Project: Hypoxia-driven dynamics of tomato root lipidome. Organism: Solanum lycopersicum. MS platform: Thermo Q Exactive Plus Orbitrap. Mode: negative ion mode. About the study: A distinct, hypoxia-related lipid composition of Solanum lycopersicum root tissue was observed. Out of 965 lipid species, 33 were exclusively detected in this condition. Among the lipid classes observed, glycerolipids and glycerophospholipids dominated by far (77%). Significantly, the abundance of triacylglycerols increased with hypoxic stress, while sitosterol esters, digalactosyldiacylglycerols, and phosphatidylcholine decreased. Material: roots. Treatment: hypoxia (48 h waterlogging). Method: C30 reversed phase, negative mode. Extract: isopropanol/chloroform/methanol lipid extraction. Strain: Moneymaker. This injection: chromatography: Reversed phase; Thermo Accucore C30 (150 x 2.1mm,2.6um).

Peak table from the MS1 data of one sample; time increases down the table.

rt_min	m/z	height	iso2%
28.60	320.0600	8.2e4	-
28.60	193.8788	6.2e4	-
28.62	163.8393	1.7e5	-
28.62	188.8870	1.3e5	-
28.65	117.9273	3.4e5	-
28.68	999.8239	1.5e5	-
28.71	210.9160	6.4e4	-
28.76	112.9454	1.5e5	-
28.76	146.9224	8.4e4	-
28.79	294.9504	1.4e5	-
28.79	225.0613	1.2e5	-
28.84	881.7967	7.1e4	-
28.87	112.9803	2.3e5	-
28.90	117.0179	2.0e5	-
28.90	228.9055	1.3e5	-
28.98	280.8984	1.9e5	-
28.98	250.9646	8.9e4	-
28.98	158.8922	7.0e4	-
29.00	154.9726	4.4e5	-
29.00	144.0267	1.1e5	-
29.00	314.0972	1.0e5	-
29.00	192.8897	8.6e4	-
29.00	256.8750	7.6e4	-
29.00	129.9745	7.1e4	-
29.00	293.0493	7.0e4	-
29.00	286.0270	6.0e4	-
29.09	287.8662	3.3e5	-
29.09	116.9195	3.0e5	-
29.09	112.9977	9.2e4	-
29.11	170.9434	1.3e5	-
29.14	195.0244	4.1e5	-
29.14	146.9648	1.3e5	-
29.17	249.9638	4.4e5	-
29.17	286.8655	2.0e5	-
29.17	257.8190	1.2e5	-
29.17	519.1724	6.9e4	-
29.17	248.9467	6.7e4	-
29.19	288.8650	3.3e5	-
29.19	284.8672	3.0e5	-
29.19	255.8222	1.1e5	-
29.19	155.0339	6.6e4	-
29.27	809.7760	5.5e5	-
29.27	289.8664	2.2e5	-
29.38	112.9809	1.7e5	-
29.38	146.9221	6.2e4	-
29.41	112.9803	2.2e5	-
29.41	182.8560	8.3e4	-
29.46	290.8658	5.1e5	-
29.46	258.8757	1.0e5	-
29.49	292.8679	2.1e5	-
29.52	937.8596	5.0e5	17
29.52	112.9978	7.4e4	-
29.55	209.8493	5.4e5	-
29.55	145.0495	4.2e5	-
29.55	174.8601	1.7e5	-
29.55	211.8458	9.8e4	-
29.55	255.8762	8.3e4	-
29.57	178.8582	1.8e5	-
29.57	157.9000	7.5e4	-
29.60	837.8071	5.3e5	-
29.60	216.8481	1.1e5	-
29.60	179.8595	1.1e5	-
29.74	211.8502	2.7e5	-
29.76	212.8453	1.0e5	-
29.79	214.8460	2.9e5	-
29.79	176.8582	1.2e5	-
29.79	182.8607	1.2e5	-
29.79	252.8771	7.1e4	-
29.82	210.8484	5.5e5	-
29.82	214.8510	3.5e5	-
29.84	206.8503	5.0e5	-
29.84	483.1958	6.7e4	-
29.84	425.4002	6.2e4	-
29.87	208.8482	4.2e5	-
29.87	180.8587	2.5e5	-
29.87	177.8592	1.8e5	-
29.90	523.5095	6.0e4	-
29.92	865.8387	4.1e5	-
29.98	259.8157	6.4e4	-
30.03	213.8466	1.2e5	-
30.03	439.4158	7.6e4	-
30.06	880.8579	1.7e5	-
30.06	325.1845	6.6e4	-
30.09	113.0243	1.1e5	-
30.09	467.4471	9.4e4	-
30.09	112.9976	7.7e4	-
30.11	166.0501	6.3e4	-
30.20	112.9976	8.5e4	-
30.22	145.0495	3.9e5	-
30.22	112.9801	2.4e5	-
30.22	894.8725	1.1e5	-
30.22	211.8458	8.9e4	-
30.22	453.4316	7.3e4	-
30.22	459.2910	7.0e4	-
30.22	495.4785	6.0e4	-
30.25	509.4939	7.2e4	-
30.28	481.4628	8.2e4	-
30.28	233.1656	6.2e4	-
30.28	321.8143	5.9e4	-
30.33	112.9448	1.6e5	-
30.33	165.0184	9.9e4	-
30.36	112.9805	2.4e5	-
30.36	152.0343	1.5e5	-
30.36	295.1817	8.2e4	-
30.36	164.8352	7.4e4	-
30.38	100.9322	5.4e5	-
30.38	300.9194	9.7e4	-
30.38	422.1856	6.1e4	-
30.41	198.8078	1.5e5	-
30.41	242.0822	8.3e4	-
30.47	359.1899	2.8e5	-
30.49	181.8367	4.9e5	-
30.49	162.8381	2.1e5	-
30.52	179.8396	4.8e5	-
30.52	361.1869	1.1e5	-
30.52	397.1631	8.5e4	-
30.52	196.8539	6.8e4	-
30.55	193.8149	3.0e5	-
30.55	160.8410	2.1e5	-
30.55	183.8338	1.8e5	-
30.55	112.9977	7.5e4	-
30.55	319.8173	6.1e4	-
30.68	395.1662	1.3e5	-
30.68	222.8109	9.7e4	-
30.71	261.1345	6.7e4	-
30.73	100.9322	5.8e5	-
30.73	371.2244	3.7e5	-
30.73	367.9067	2.6e5	-
30.73	386.2086	7.8e4	-
30.73	311.1689	6.9e4	-
30.76	416.2277	2.1e5	-
30.79	241.7578	6.9e4	-
30.82	124.9901	1.3e5	-
30.82	215.0094	6.5e4	-
30.84	138.0185	4.9e5	-
30.84	313.9714	7.7e4	-
30.84	158.8920	7.1e4	-
30.87	218.8168	2.7e5	-
30.87	220.8139	2.7e5	-
30.90	117.0544	9.3e4	-
30.90	212.8453	7.5e4	-
30.92	145.0495	4.3e5	-
30.95	112.9976	8.8e4	-
30.98	145.0859	1.7e5	-
31.00	384.2629	3.1e5	-
31.03	112.9802	2.5e5	-
31.06	138.0185	4.0e5	-
31.09	176.9124	1.8e5	-
31.11	277.8213	2.2e5	-
31.14	273.8274	6.1e5	-
31.17	112.9441	1.6e5	-
31.19	112.9806	2.6e5	-
31.19	257.8568	1.0e5	-
31.19	583.5300	6.2e4	-
31.25	138.0185	4.2e5	-
31.25	163.1117	6.9e4	-
31.27	137.0233	2.2e5	-
31.33	275.8243	6.0e5	-
31.33	194.0816	3.6e5	-
31.33	139.0026	1.1e5	-
31.33	112.9977	7.3e4	-
31.41	113.0231	2.2e5	-
31.41	112.9440	1.6e5	-
31.41	239.0672	1.1e5	-
31.44	117.0180	2.2e5	-
31.46	138.0185	4.3e5	-
31.46	162.0187	1.4e5	-
31.46	158.8920	7.2e4	-
31.49	112.9975	8.2e4	-
31.49	360.1934	7.6e4	-
31.54	353.2125	2.7e5	-
31.57	100.9322	5.4e5	-
31.60	112.9802	2.8e5	-
31.63	128.0341	8.0e4	-
31.65	113.0245	1.4e5	-
31.68	158.8920	6.6e4	-
31.71	112.9449	2.0e5	-
31.81	239.1287	8.9e4	-
31.81	368.9617	7.9e4	-
31.84	100.9322	5.6e5	-
31.84	112.9802	2.8e5	-
31.84	112.9723	6.1e4	-
31.87	499.4356	6.5e4	-
31.92	341.2400	1.7e5	-
31.95	232.9865	1.7e5	-
31.95	527.8738	1.1e5	-
31.98	158.8921	7.8e4	-
32.03	112.9803	2.9e5	-
32.06	131.0701	1.4e5	-
32.17	112.9802	2.7e5	-
32.22	190.9998	6.5e4	-
32.25	223.0456	9.7e4	-
32.25	158.8921	7.7e4	-
32.33	176.9124	1.6e5	-
32.41	112.9441	1.8e5	-
32.44	151.0390	6.7e4	-
32.44	212.8453	6.2e4	-
32.46	139.0057	7.7e4	-
32.49	112.9458	1.9e5	-
32.54	205.8392	1.9e5	-
